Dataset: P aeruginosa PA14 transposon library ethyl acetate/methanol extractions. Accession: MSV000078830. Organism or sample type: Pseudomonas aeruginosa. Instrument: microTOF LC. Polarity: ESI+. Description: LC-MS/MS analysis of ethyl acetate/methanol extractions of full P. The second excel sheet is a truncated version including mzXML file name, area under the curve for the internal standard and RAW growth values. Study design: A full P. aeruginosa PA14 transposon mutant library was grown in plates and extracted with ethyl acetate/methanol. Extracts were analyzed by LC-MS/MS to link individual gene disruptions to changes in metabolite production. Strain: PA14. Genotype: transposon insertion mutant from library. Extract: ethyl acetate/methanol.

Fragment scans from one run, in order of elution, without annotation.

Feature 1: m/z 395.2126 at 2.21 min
70.062, 28%
110.069, 67%
111.074, 12%
147.074, 17%
155.091, 62%
183.145, 24%
208.122, 13%
217.118, 50%
220.110, 12%
221.101, 12%
229.154, 43%
235.122, 11%
248.115, 11%
249.098, 36%
261.089, 11%
266.123, 100%
267.122, 18%
345.166, 17%

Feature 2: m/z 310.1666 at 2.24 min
70.062, 24%
84.078, 28%
104.054, 12%
120.078, 32%
129.100, 13%
130.087, 22%
147.112, 49%
153.103, 9%
211.130, 6%
217.134, 62%
226.153, 31%
227.144, 13%
244.163, 100%
245.140, 14%
246.163, 6%
295.104, 6%
300.174, 29%
301.185, 7%

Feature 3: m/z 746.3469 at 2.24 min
147.113, 23%
167.082, 13%
195.075, 12%
209.125, 10%
217.134, 63%
218.140, 20%
226.153, 15%
244.166, 100%
245.159, 10%
259.076, 16%
356.131, 11%
391.223, 10%
475.197, 18%
488.285, 11%
503.195, 9%
682.356, 49%
683.365, 17%
746.358, 47%

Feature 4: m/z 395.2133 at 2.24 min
86.091, 13%
110.071, 100%
120.080, 15%
155.092, 55%
170.067, 13%
176.084, 17%
183.148, 31%
217.119, 40%
218.119, 17%
229.153, 43%
248.109, 30%
249.102, 34%
266.125, 93%
267.133, 20%
314.176, 20%
328.131, 23%
345.166, 12%
363.168, 12%

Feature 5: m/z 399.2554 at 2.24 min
70.063, 38%
110.071, 18%
130.051, 9%
159.067, 9%
174.085, 9%
183.079, 9%
184.150, 15%
197.166, 9%
215.136, 10%
217.125, 14%
229.153, 100%
230.155, 19%
246.123, 9%
251.098, 15%
266.114, 16%
288.195, 9%
368.229, 9%
389.145, 9%

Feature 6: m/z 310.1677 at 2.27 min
70.063, 19%
84.079, 14%
104.051, 14%
105.055, 5%
120.081, 28%
129.102, 12%
130.085, 22%
147.112, 44%
153.104, 7%
181.101, 5%
209.131, 7%
217.133, 57%
218.138, 14%
226.158, 13%
227.138, 7%
244.166, 100%
245.165, 14%
300.171, 17%

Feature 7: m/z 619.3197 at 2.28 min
104.049, 17%
120.078, 13%
147.113, 7%
153.103, 5%
181.100, 7%
201.106, 11%
217.134, 16%
226.149, 8%
229.099, 16%
244.165, 100%
245.145, 10%
358.155, 6%
376.170, 26%
391.235, 17%
392.234, 8%
488.281, 13%
489.286, 5%
619.326, 26%

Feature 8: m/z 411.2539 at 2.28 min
136.075, 14%
141.054, 11%
147.113, 10%
153.102, 69%
154.106, 15%
156.094, 13%
163.047, 13%
169.133, 62%
181.096, 28%
182.098, 19%
197.128, 51%
199.104, 12%
211.079, 10%
211.153, 12%
215.136, 100%
226.156, 12%
229.157, 10%
298.178, 55%

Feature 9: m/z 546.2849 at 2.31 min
115.083, 10%
116.072, 15%
136.071, 14%
143.116, 12%
147.075, 11%
171.107, 15%
225.122, 11%
226.122, 11%
233.127, 100%
234.130, 28%
261.124, 77%
262.121, 11%
268.166, 11%
279.135, 34%
306.144, 10%
337.147, 19%
357.216, 14%
376.184, 17%

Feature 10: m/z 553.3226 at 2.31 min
147.073, 9%
167.086, 11%
183.148, 24%
184.106, 10%
195.076, 7%
197.131, 8%
211.146, 18%
212.103, 25%
213.090, 13%
227.113, 7%
229.155, 70%
230.115, 100%
244.129, 46%
245.118, 14%
325.187, 9%
326.194, 7%
329.180, 8%
440.249, 7%

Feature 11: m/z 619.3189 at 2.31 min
104.058, 14%
116.070, 16%
120.080, 29%
136.080, 17%
201.110, 37%
217.136, 14%
226.126, 17%
227.106, 19%
229.097, 14%
229.157, 21%
230.135, 14%
244.168, 100%
245.169, 31%
315.132, 13%
376.164, 40%
391.236, 35%
401.101, 15%
489.300, 19%

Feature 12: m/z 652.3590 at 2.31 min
199.128, 10%
208.109, 14%
211.141, 12%
213.157, 11%
215.145, 10%
217.119, 26%
226.122, 26%
229.148, 18%
230.123, 10%
244.127, 60%
245.130, 14%
276.173, 11%
314.171, 100%
315.179, 12%
322.174, 10%
339.204, 16%
436.260, 10%
472.241, 16%

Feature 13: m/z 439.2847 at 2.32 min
86.097, 8%
166.081, 6%
183.152, 43%
185.155, 7%
195.118, 9%
203.099, 7%
211.143, 100%
212.146, 15%
213.121, 23%
218.119, 6%
226.116, 6%
228.135, 7%
229.154, 72%
230.158, 10%
306.106, 7%
315.145, 15%
326.204, 31%
327.210, 6%

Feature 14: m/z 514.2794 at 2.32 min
70.061, 7%
72.078, 8%
159.076, 26%
173.130, 6%
187.070, 24%
211.144, 6%
213.127, 11%
215.142, 6%
229.154, 100%
230.158, 13%
241.113, 7%
243.133, 6%
256.106, 8%
284.119, 12%
302.150, 8%
415.207, 6%
416.228, 6%
440.232, 6%

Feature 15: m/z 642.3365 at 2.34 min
86.091, 15%
102.052, 21%
198.121, 19%
201.119, 24%
213.156, 18%
214.161, 18%
226.120, 100%
229.149, 26%
244.133, 19%
258.106, 25%
312.160, 33%
313.161, 19%
330.170, 18%
355.161, 63%
356.161, 31%
358.184, 24%
429.242, 16%
472.239, 89%

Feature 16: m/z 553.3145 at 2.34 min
70.063, 13%
167.082, 12%
183.146, 17%
184.110, 10%
211.145, 23%
212.105, 42%
213.118, 8%
229.156, 100%
230.115, 57%
244.133, 33%
245.124, 13%
267.130, 11%
308.158, 13%
309.148, 34%
325.190, 23%
326.194, 13%
343.197, 14%
440.252, 14%

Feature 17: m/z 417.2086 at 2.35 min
70.061, 20%
86.094, 5%
120.079, 23%
127.085, 54%
155.081, 100%
179.117, 9%
187.097, 5%
199.179, 5%
217.132, 14%
229.156, 10%
245.132, 6%
257.144, 5%
263.138, 11%
274.157, 7%
294.130, 5%
302.141, 7%
353.170, 5%
363.171, 5%

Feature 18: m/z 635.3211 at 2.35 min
181.094, 9%
183.148, 7%
185.086, 7%
195.106, 7%
196.064, 8%
209.087, 14%
217.125, 15%
229.154, 14%
244.122, 10%
245.112, 7%
259.074, 9%
263.138, 8%
294.174, 12%
314.171, 100%
315.177, 18%
341.182, 9%
360.191, 11%
419.217, 7%

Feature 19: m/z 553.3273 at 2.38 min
86.096, 6%
167.080, 11%
183.151, 16%
184.108, 15%
195.076, 11%
211.144, 21%
212.103, 51%
213.108, 7%
229.152, 100%
230.157, 15%
244.133, 9%
267.136, 12%
309.148, 17%
325.187, 28%
343.195, 18%
440.250, 24%
441.252, 7%
553.334, 8%

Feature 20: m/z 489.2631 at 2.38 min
70.062, 7%
86.095, 6%
116.069, 13%
136.074, 45%
183.148, 68%
184.151, 7%
211.143, 84%
212.151, 12%
217.129, 8%
233.128, 100%
234.130, 11%
245.126, 8%
261.123, 53%
262.123, 6%
263.140, 28%
279.134, 35%
374.207, 7%
376.186, 17%

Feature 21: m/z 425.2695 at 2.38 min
70.062, 9%
86.094, 6%
98.056, 5%
116.070, 10%
155.153, 7%
169.132, 59%
170.136, 4%
183.147, 69%
184.152, 8%
197.130, 32%
211.144, 100%
212.149, 11%
213.168, 5%
215.136, 16%
227.039, 3%
241.152, 4%
282.212, 4%
310.214, 7%

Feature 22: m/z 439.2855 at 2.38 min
70.061, 12%
86.095, 6%
98.061, 6%
116.070, 10%
126.057, 5%
167.124, 5%
183.150, 73%
184.151, 7%
195.111, 5%
211.145, 69%
212.145, 9%
215.133, 5%
229.153, 100%
230.155, 15%
324.234, 7%
326.209, 75%
327.207, 9%
342.136, 6%

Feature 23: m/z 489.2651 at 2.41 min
70.062, 9%
116.071, 9%
136.074, 31%
183.149, 74%
184.151, 9%
211.144, 73%
212.146, 12%
217.133, 6%
233.129, 100%
234.130, 11%
245.129, 8%
261.123, 65%
262.124, 7%
263.136, 19%
279.134, 25%
280.141, 6%
374.206, 9%
376.185, 19%

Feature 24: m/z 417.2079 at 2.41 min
70.061, 5%
116.070, 7%
120.082, 11%
127.087, 54%
128.086, 6%
134.065, 5%
155.081, 100%
177.109, 6%
188.072, 7%
201.124, 5%
213.084, 6%
217.126, 7%
257.052, 5%
263.148, 7%
274.149, 5%
327.136, 5%
341.082, 5%
381.147, 9%

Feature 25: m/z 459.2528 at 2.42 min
70.060, 9%
98.055, 5%
120.080, 3%
166.085, 4%
167.120, 4%
169.133, 30%
170.141, 4%
195.116, 6%
197.131, 26%
226.127, 3%
229.153, 5%
263.140, 100%
264.143, 15%
348.193, 6%
350.183, 3%
360.190, 89%
361.194, 13%
362.202, 4%

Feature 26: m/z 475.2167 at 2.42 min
104.051, 8%
120.080, 8%
171.075, 17%
172.081, 7%
183.149, 6%
205.139, 7%
215.117, 6%
219.077, 16%
227.106, 6%
229.154, 100%
230.165, 11%
231.159, 7%
243.139, 9%
246.184, 7%
290.116, 7%
329.088, 8%
337.165, 9%
400.246, 7%

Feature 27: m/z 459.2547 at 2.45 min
70.064, 11%
98.059, 8%
126.053, 4%
167.117, 4%
169.133, 36%
170.135, 3%
195.109, 7%
197.128, 25%
201.114, 3%
217.132, 4%
229.158, 4%
263.140, 100%
264.145, 14%
265.144, 4%
348.188, 5%
360.192, 72%
361.192, 14%
362.196, 7%

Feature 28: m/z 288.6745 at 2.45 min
86.091, 7%
95.061, 16%
110.071, 89%
116.067, 20%
162.107, 8%
178.135, 51%
179.132, 9%
180.097, 9%
202.092, 10%
204.100, 9%
206.126, 14%
212.099, 11%
223.155, 100%
239.065, 8%
251.149, 14%
252.140, 8%
260.045, 8%
283.139, 8%

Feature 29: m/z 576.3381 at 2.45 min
70.060, 10%
110.070, 15%
178.130, 19%
183.149, 33%
211.148, 61%
223.155, 100%
224.156, 27%
225.160, 7%
227.096, 9%
229.157, 25%
251.154, 78%
252.152, 11%
261.125, 12%
324.217, 11%
326.208, 64%
376.186, 13%
392.235, 9%
439.295, 10%

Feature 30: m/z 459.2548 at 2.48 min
70.062, 9%
72.079, 3%
98.060, 5%
126.054, 3%
166.085, 2%
169.132, 21%
170.134, 4%
195.111, 2%
197.127, 15%
213.123, 3%
263.140, 100%
264.138, 8%
265.149, 2%
340.176, 2%
342.181, 2%
348.191, 4%
360.194, 62%
361.197, 13%

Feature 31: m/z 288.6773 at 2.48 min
70.064, 4%
86.095, 6%
109.872, 6%
110.070, 100%
111.071, 5%
116.072, 16%
121.081, 5%
149.006, 5%
171.088, 5%
173.078, 5%
175.104, 5%
178.135, 41%
200.013, 5%
206.136, 5%
208.163, 5%
223.156, 50%
224.156, 6%
251.158, 5%

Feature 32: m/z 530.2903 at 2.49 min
120.075, 11%
127.087, 30%
155.081, 46%
217.136, 36%
229.154, 100%
230.113, 9%
245.131, 14%
277.133, 9%
285.113, 13%
286.178, 23%
287.186, 12%
302.137, 11%
339.236, 8%
353.818, 8%
371.195, 8%
383.226, 12%
406.660, 8%
455.229, 8%

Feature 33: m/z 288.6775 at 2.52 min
70.062, 11%
83.061, 4%
95.061, 7%
110.071, 100%
116.070, 18%
155.089, 5%
175.056, 5%
178.132, 74%
179.135, 13%
190.132, 7%
206.131, 5%
220.082, 4%
223.155, 78%
224.159, 11%
225.162, 4%
234.122, 5%
251.154, 30%
252.156, 5%

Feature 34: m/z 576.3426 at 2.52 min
86.096, 5%
110.072, 26%
116.068, 6%
178.131, 30%
183.148, 51%
184.155, 5%
206.130, 10%
211.143, 71%
212.145, 7%
223.156, 89%
224.161, 10%
229.151, 12%
251.150, 100%
252.154, 11%
326.207, 32%
327.214, 5%
461.286, 8%
576.341, 7%

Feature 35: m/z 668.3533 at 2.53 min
86.094, 10%
110.072, 13%
167.084, 12%
184.129, 10%
185.121, 10%
211.148, 18%
212.103, 39%
229.155, 100%
230.156, 18%
314.171, 12%
326.205, 14%
327.201, 12%
340.153, 10%
358.184, 11%
383.341, 11%
440.241, 35%
516.311, 11%
624.264, 10%

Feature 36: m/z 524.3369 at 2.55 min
116.068, 21%
130.051, 10%
169.130, 53%
170.141, 20%
185.161, 14%
197.129, 100%
211.141, 24%
213.153, 23%
215.138, 34%
229.154, 17%
233.130, 15%
306.156, 11%
310.211, 24%
312.214, 12%
326.209, 12%
376.142, 10%
390.223, 10%
427.189, 11%

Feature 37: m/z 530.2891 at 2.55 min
70.063, 8%
120.083, 6%
127.092, 16%
136.075, 8%
155.081, 37%
183.152, 6%
212.099, 5%
217.131, 20%
229.153, 100%
230.154, 12%
231.143, 7%
243.123, 6%
245.132, 7%
252.133, 7%
286.176, 16%
383.227, 10%
384.226, 14%
393.213, 8%

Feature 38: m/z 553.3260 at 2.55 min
183.149, 11%
200.137, 15%
201.138, 5%
211.141, 11%
212.111, 7%
229.155, 100%
230.155, 5%
244.126, 9%
245.111, 5%
263.145, 5%
308.156, 5%
324.238, 5%
326.207, 85%
327.209, 10%
360.189, 5%
375.235, 5%
424.225, 5%
439.191, 6%

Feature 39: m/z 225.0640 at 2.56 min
101.949, 6%
128.045, 8%
130.065, 8%
152.050, 14%
153.051, 8%
160.009, 7%
171.058, 7%
179.061, 100%
180.061, 35%
181.076, 8%
197.077, 5%
207.055, 43%
208.059, 17%
212.071, 6%
225.067, 32%

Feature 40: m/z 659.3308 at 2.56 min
141.101, 19%
169.100, 23%
199.109, 22%
211.138, 7%
217.136, 14%
227.103, 24%
229.121, 19%
245.130, 8%
246.114, 7%
247.127, 9%
288.167, 5%
298.162, 10%
316.170, 8%
326.161, 8%
344.184, 100%
345.184, 16%
413.224, 8%
565.319, 6%

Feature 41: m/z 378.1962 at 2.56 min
70.061, 22%
120.079, 30%
122.100, 5%
146.056, 5%
156.075, 5%
157.056, 5%
167.085, 8%
183.148, 9%
184.108, 6%
198.125, 5%
201.142, 6%
217.132, 7%
229.154, 100%
230.158, 22%
262.085, 6%
288.939, 6%
298.167, 7%
339.114, 6%

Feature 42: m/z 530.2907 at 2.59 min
120.081, 12%
127.086, 13%
155.083, 17%
156.082, 5%
183.147, 3%
217.133, 20%
229.155, 100%
230.155, 9%
245.131, 9%
252.133, 3%
284.142, 5%
286.179, 21%
287.189, 3%
302.151, 5%
337.221, 3%
383.223, 20%
384.234, 4%
393.206, 4%

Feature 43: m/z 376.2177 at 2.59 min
70.066, 15%
84.075, 10%
86.092, 9%
98.061, 12%
120.080, 26%
136.005, 10%
182.081, 10%
188.064, 14%
208.135, 9%
212.091, 13%
214.100, 9%
224.148, 9%
229.156, 100%
256.052, 10%
263.141, 11%
272.137, 9%
314.171, 13%
324.157, 9%

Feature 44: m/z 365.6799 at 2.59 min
70.062, 15%
84.045, 9%
94.065, 10%
104.053, 10%
120.075, 9%
122.061, 8%
124.059, 10%
129.100, 11%
147.114, 23%
158.096, 8%
167.081, 100%
168.084, 8%
195.072, 16%
217.135, 37%
226.156, 28%
244.165, 46%
245.160, 8%
270.132, 8%

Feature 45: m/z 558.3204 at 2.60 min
70.064, 5%
72.080, 4%
166.092, 4%
171.147, 8%
195.113, 6%
199.149, 4%
217.132, 4%
229.152, 9%
230.156, 3%
263.140, 95%
264.143, 15%
326.212, 6%
327.212, 7%
344.187, 5%
360.192, 100%
361.195, 23%
375.198, 3%
387.157, 3%

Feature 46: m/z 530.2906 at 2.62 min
70.064, 5%
120.080, 16%
127.087, 20%
155.080, 52%
217.136, 14%
218.138, 4%
229.155, 100%
230.159, 10%
245.128, 16%
256.144, 5%
269.162, 4%
284.137, 4%
286.179, 22%
302.151, 7%
383.228, 17%
384.234, 7%
399.204, 5%
530.295, 7%

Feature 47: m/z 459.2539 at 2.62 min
70.063, 18%
98.061, 6%
126.055, 11%
143.088, 6%
166.081, 6%
169.132, 25%
197.126, 13%
229.157, 8%
263.139, 100%
264.137, 11%
266.124, 6%
271.013, 6%
320.119, 7%
348.189, 9%
360.190, 51%
361.190, 11%
415.214, 6%
429.176, 6%

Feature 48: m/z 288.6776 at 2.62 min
72.076, 5%
86.092, 5%
93.043, 8%
95.060, 23%
110.071, 100%
110.132, 5%
111.074, 5%
116.068, 9%
122.072, 5%
155.089, 5%
167.010, 5%
178.131, 57%
183.146, 6%
197.059, 5%
206.131, 10%
223.155, 39%
224.160, 8%
251.148, 19%

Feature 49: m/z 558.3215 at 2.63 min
70.063, 4%
98.061, 2%
120.081, 1%
126.052, 2%
166.083, 2%
171.148, 6%
172.151, 2%
195.110, 6%
199.143, 4%
213.124, 3%
217.130, 1%
263.140, 86%
264.143, 13%
265.144, 1%
296.191, 2%
360.193, 100%
361.196, 18%
362.195, 3%

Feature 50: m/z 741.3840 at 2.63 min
155.082, 33%
183.150, 29%
217.130, 14%
230.114, 100%
231.117, 10%
240.173, 11%
245.131, 11%
252.135, 11%
285.190, 9%
302.150, 10%
337.223, 31%
365.221, 22%
484.293, 26%
485.293, 9%
512.287, 60%
513.289, 10%
594.328, 10%
741.391, 40%

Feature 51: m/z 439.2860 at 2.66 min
70.061, 7%
86.092, 13%
116.069, 9%
120.078, 4%
183.148, 90%
184.154, 8%
195.110, 4%
211.144, 100%
212.147, 11%
226.166, 3%
229.154, 50%
230.168, 3%
255.163, 3%
310.116, 3%
324.226, 6%
326.208, 21%
327.215, 5%
381.172, 3%

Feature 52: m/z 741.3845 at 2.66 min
155.078, 35%
183.147, 37%
184.151, 18%
217.135, 56%
230.114, 100%
231.107, 21%
245.129, 21%
252.130, 22%
268.167, 20%
302.157, 25%
337.220, 50%
358.212, 17%
365.215, 42%
484.284, 52%
512.285, 62%
584.067, 15%
594.313, 24%
741.379, 54%

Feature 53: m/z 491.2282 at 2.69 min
70.061, 21%
104.052, 22%
116.068, 36%
120.081, 48%
173.110, 19%
181.099, 33%
188.063, 14%
201.108, 34%
217.132, 100%
227.106, 13%
229.146, 19%
245.127, 99%
256.776, 15%
263.135, 52%
312.207, 17%
328.163, 29%
349.669, 15%
376.164, 53%

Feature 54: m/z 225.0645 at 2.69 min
98.004, 3%
119.049, 3%
122.968, 3%
125.041, 4%
146.059, 3%
152.052, 6%
153.048, 4%
156.968, 3%
171.059, 3%
178.035, 3%
179.060, 100%
180.062, 24%
181.067, 6%
197.072, 9%
198.066, 3%
207.056, 29%
208.058, 5%
225.064, 25%

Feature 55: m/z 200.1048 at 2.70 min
116.042, 5%
120.073, 5%
130.072, 7%
131.054, 5%
147.059, 5%
156.075, 7%
159.066, 22%
167.073, 9%
168.075, 11%
169.087, 5%
171.071, 5%
172.076, 39%
173.083, 13%
176.973, 6%
183.140, 5%
184.076, 98%
185.081, 37%
200.108, 100%

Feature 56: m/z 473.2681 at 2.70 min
70.063, 9%
120.080, 11%
183.144, 7%
184.107, 4%
217.133, 31%
218.134, 9%
229.155, 100%
230.157, 13%
245.120, 6%
246.135, 5%
247.050, 13%
248.050, 6%
255.094, 4%
263.142, 5%
264.147, 4%
349.133, 4%
376.216, 6%
436.441, 4%

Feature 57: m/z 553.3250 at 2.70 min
150.073, 10%
183.142, 14%
229.154, 77%
230.163, 17%
233.130, 11%
239.075, 10%
243.123, 11%
244.130, 10%
263.134, 41%
271.107, 10%
326.209, 100%
327.215, 10%
336.178, 11%
360.191, 40%
439.187, 17%
451.212, 10%
486.736, 10%
501.186, 11%

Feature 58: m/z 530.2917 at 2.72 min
70.064, 4%
120.080, 13%
127.085, 16%
128.087, 2%
155.080, 31%
183.147, 6%
217.134, 10%
229.154, 100%
230.157, 6%
245.128, 6%
284.137, 4%
286.178, 11%
287.182, 3%
302.149, 4%
383.225, 16%
384.232, 4%
393.210, 2%
530.295, 3%

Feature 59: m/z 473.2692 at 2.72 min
70.064, 6%
120.080, 6%
183.088, 4%
183.154, 4%
217.133, 62%
218.137, 5%
229.154, 100%
230.160, 14%
231.154, 3%
237.068, 4%
245.129, 6%
246.117, 4%
247.048, 8%
249.062, 3%
276.147, 3%
358.195, 3%
376.219, 4%
411.701, 3%

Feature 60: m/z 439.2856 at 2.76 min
70.064, 22%
86.097, 11%
98.057, 14%
126.053, 9%
140.146, 7%
155.083, 6%
167.158, 9%
183.146, 57%
184.149, 6%
195.116, 5%
211.142, 29%
212.149, 12%
229.155, 100%
230.159, 17%
281.136, 5%
326.207, 68%
327.208, 19%
328.210, 6%
